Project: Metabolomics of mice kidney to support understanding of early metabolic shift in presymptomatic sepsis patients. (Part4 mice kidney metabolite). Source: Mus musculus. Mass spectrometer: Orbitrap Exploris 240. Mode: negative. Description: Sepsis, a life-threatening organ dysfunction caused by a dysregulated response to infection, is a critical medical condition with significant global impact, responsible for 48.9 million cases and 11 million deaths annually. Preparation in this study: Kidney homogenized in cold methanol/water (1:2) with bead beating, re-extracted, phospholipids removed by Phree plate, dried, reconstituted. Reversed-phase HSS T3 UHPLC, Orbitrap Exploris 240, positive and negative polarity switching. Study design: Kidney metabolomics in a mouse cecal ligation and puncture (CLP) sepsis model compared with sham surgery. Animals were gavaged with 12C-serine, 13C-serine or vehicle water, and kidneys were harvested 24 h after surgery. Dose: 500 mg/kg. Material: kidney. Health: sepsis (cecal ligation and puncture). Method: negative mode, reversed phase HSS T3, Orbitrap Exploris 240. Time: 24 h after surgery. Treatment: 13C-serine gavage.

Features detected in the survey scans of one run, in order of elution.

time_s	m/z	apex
81	325.950	1.1e5
81	201.071	9.6e4
82	309.887	4.1e5
82	492.113	3.8e5
82	189.940	1.7e5
82	460.947	1.5e5
82	459.940	1.5e5
82	345.864	1.4e5
82	347.860	1.4e5
82	267.945	1.2e5
82	446.155	9.7e4
82	581.039	9.7e4
82	560.141	8.8e4
82	134.865	7.1e5
82	260.125	5.4e5
82	317.147	3.8e5
82	136.863	2.9e5
82	311.884	2.6e5
82	301.163	2.5e5
82	274.152	2.0e5
82	116.929	2.0e5
82	283.078	1.9e5
82	448.134	1.8e5
82	503.176	9.8e4
83	289.116	4.4e5
83	152.986	3.3e5
83	157.037	2.6e5
83	274.919	2.1e5
83	262.105	2.1e5
83	310.895	1.4e5
83	272.054	1.4e5
83	300.040	2.6e5
83	202.084	2.6e5
83	410.178	2.1e5
84	206.103	6.1e5
84	145.062	6.1e5
84	215.160	6.0e5
84	105.019	4.4e5
84	146.082	4.1e5
84	273.121	2.6e5
84	152.120	2.6e5
85	246.110	4.0e5
85	263.002	3.2e5
85	184.986	2.8e5
85	313.953	1.4e5
85	215.067	1.4e5
85	166.975	1.1e5
85	186.983	9.8e4
85	164.836	3.1e5
85	125.873	1.2e5
86	275.907	5.0e5
86	178.978	4.4e5
86	206.973	3.8e5
86	197.808	3.4e5
86	195.811	2.7e5
86	237.934	2.5e5
86	225.897	2.4e5
86	215.869	2.0e5
86	135.902	2.0e5
86	217.866	1.7e5
86	199.805	1.7e5
86	255.822	1.5e5
86	127.870	1.5e5
86	207.837	1.4e5
86	257.819	1.4e5
86	205.840	1.3e5
86	219.846	1.2e5
86	247.963	1.2e5
86	227.895	1.1e5
86	183.848	9.0e4
86	259.023	8.9e4
87	233.078	6.5e5
87	345.178	1.6e5
87	185.057	3.5e5
88	203.067	5.8e5
88	406.112	2.5e5
88	116.929	2.2e5
88	373.058	1.2e5
88	189.940	1.1e5
88	141.936	1.1e5
89	308.099	7.2e5
89	328.037	6.6e5
89	259.986	4.4e5
89	324.094	4.2e5
89	220.083	4.2e5
89	160.062	3.4e5
89	283.078	3.2e5
89	119.035	2.7e5
89	103.004	2.5e5
89	274.105	2.4e5
89	374.042	2.4e5
89	443.100	2.3e5
89	266.088	2.3e5
89	329.045	2.3e5
89	370.047	2.2e5
89	442.116	2.1e5
89	284.047	2.0e5
89	214.989	1.9e5
89	397.094	1.9e5
89	488.122	1.9e5
89	157.931	1.9e5
89	345.088	1.8e5
89	260.089	1.8e5
89	417.917	1.7e5
89	300.990	1.7e5
89	486.975	1.7e5
89	185.947	1.6e5
89	115.088	1.6e5
89	388.058	1.4e5
89	101.024	1.2e5
89	309.131	1.1e5
89	179.056	1.1e5
89	267.994	1.1e5
89	186.934	9.9e4
89	363.028	9.2e4
89	75.009	8.9e4
90	249.958	1.3e5
90	195.051	4.0e5
90	187.019	2.1e5
90	131.035	1.6e5
90	263.038	1.6e5
90	317.020	1.2e5
90	237.062	1.0e5
91	157.872	4.2e5
91	247.963	3.1e5
91	110.958	2.4e5
91	239.930	2.1e5
91	71.014	1.7e5
91	178.880	1.5e5
91	159.869	1.0e5
92	237.934	6.5e5
92	275.907	6.4e5
92	155.874	5.7e5
92	344.947	8.9e4
92	125.873	3.6e5
92	135.902	3.3e5
92	127.870	2.3e5
92	183.848	1.8e5
92	197.808	1.7e5
92	271.105	1.7e5
92	195.811	1.4e5
92	185.845	1.4e5
92	219.846	1.2e5
93	100.934	5.3e5
93	116.929	3.1e5
93	129.936	2.6e5
93	153.982	1.6e5
93	233.078	1.5e5
93	170.941	1.4e5
93	336.091	1.4e5
93	222.098	1.3e5
93	258.075	1.3e5
93	302.055	1.2e5
93	144.923	1.1e5
93	173.926	9.9e4
93	337.039	9.6e4
93	85.947	9.1e4
94	199.073	5.8e5
94	145.062	5.5e5
94	261.073	5.0e5
94	159.078	4.6e5
94	243.062	4.3e5
94	191.020	3.5e5
94	290.099	3.2e5
94	203.068	2.7e5
94	320.110	2.6e5
94	303.131	2.4e5
94	260.089	2.3e5
94	262.105	2.3e5
94	185.057	2.2e5
94	128.035	2.2e5
94	338.110	2.1e5
94	219.099	2.0e5
94	157.931	1.5e5
94	144.030	1.5e5
94	118.993	1.5e5
94	287.136	1.4e5
94	347.121	1.4e5
94	403.184	1.4e5
94	243.028	1.1e5
94	316.000	1.1e5
94	242.151	1.1e5
94	345.178	9.7e4
94	446.189	9.6e4
94	99.009	4.7e5
94	287.002	2.7e5
94	129.019	2.4e5
94	254.015	1.9e5
94	111.009	1.9e5
94	162.982	1.8e5
94	208.986	1.8e5
94	142.999	1.6e5
94	322.115	1.4e5
94	355.009	1.3e5
94	229.048	1.1e5
95	253.131	5.5e5
95	290.088	4.4e5
95	315.885	1.8e5
95	317.882	1.1e5
95	404.081	9.9e4
